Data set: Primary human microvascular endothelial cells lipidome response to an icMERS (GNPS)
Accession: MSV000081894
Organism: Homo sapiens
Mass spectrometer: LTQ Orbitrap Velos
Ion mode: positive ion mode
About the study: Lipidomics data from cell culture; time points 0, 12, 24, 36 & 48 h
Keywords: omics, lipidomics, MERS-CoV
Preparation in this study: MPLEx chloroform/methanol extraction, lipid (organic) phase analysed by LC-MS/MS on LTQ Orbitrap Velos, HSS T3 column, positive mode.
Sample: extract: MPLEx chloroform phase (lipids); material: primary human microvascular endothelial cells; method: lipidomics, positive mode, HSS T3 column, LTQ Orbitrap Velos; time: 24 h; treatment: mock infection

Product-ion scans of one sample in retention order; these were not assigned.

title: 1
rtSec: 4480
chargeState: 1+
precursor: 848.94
mz: [534.5969,535.5997,536.6034,590.6591,591.6628,592.6664,595.6572,829.9294,830.9335,848.9407]
intensity: [29,63,18,44,127,39,10,85,39,999]

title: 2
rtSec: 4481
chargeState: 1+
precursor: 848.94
mz: [534.9793,535.9432,590.8433,591.8777,830.2018]
intensity: [104,141,137,348,999]

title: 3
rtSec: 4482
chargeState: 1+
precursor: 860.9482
mz: [842.0015,843.1115,844.0323]
intensity: [54,285,999]

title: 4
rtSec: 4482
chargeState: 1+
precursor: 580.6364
mz: [254.2839,282.3150,296.3305,324.3622,338.3774,342.3721,356.3881,384.4195,426.4659,492.5496,562.6278,580.6381]
intensity: [53,78,45,41,110,54,74,568,873,41,45,999]

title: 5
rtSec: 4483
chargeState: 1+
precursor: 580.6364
mz: [356.4174,384.4604,426.5019,562.7042]
intensity: [52,501,999,59]

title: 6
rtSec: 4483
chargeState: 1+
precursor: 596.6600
mz: [356.4362,357.4373,358.4174]
intensity: [347,999,680]

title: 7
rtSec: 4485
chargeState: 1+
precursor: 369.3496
mz: [95.0849,109.1008,121.1008,123.1165,135.1165,147.1165,149.1321,161.1320,163.1477,175.1476,189.1633,201.1634,203.1790,215.1789,229.1944,233.2259,243.2100,257.2257,259.2415,273.2568,287.2725,369.3507]
intensity: [44,55,27,33,95,135,59,138,30,68,42,29,45,51,36,42,62,47,56,34,44,999]

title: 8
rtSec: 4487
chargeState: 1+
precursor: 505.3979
mz: [122.9378,137.0752,235.2706,266.2830,281.2908,283.3412,295.3096,307.0269,333.3633,367.3898,393.2994,405.1208,417.4539,447.5159,462.3697,469.5602,477.3567,478.6945,486.9002,488.6599,489.2768,497.1416]
intensity: [125,319,123,283,244,146,123,155,220,235,426,197,147,200,118,358,213,336,449,289,121,999]

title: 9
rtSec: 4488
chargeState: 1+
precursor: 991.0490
mz: [579.5911,591.7125,592.8403,605.7200,607.6918,661.7588,663.7793,689.7562,690.9605,691.7946,703.8091,717.8812,719.8578,731.8081,903.1327,908.3161,926.1582,935.1485,938.2241,956.1000,973.1875,974.1829]
intensity: [658,144,68,295,110,88,220,999,92,411,189,586,89,98,76,96,192,74,154,87,322,290]

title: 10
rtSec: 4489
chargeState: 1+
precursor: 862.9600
mz: [356.4311,372.3981,563.4849,844.2536,845.3702,846.0090]
intensity: [115,73,56,237,588,999]

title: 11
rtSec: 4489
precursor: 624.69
mz: [282.3155,296.3331,300.3252,301.3286,302.3321,329.3595,330.3635,338.3771,339.3806,340.3842,494.5552,535.5998,536.6031]
intensity: [46,42,598,999,416,89,43,412,873,411,53,42,181]

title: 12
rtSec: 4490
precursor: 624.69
mz: [300.3450,301.3347,302.3117,338.4079,339.3642]
intensity: [577,999,414,65,88]
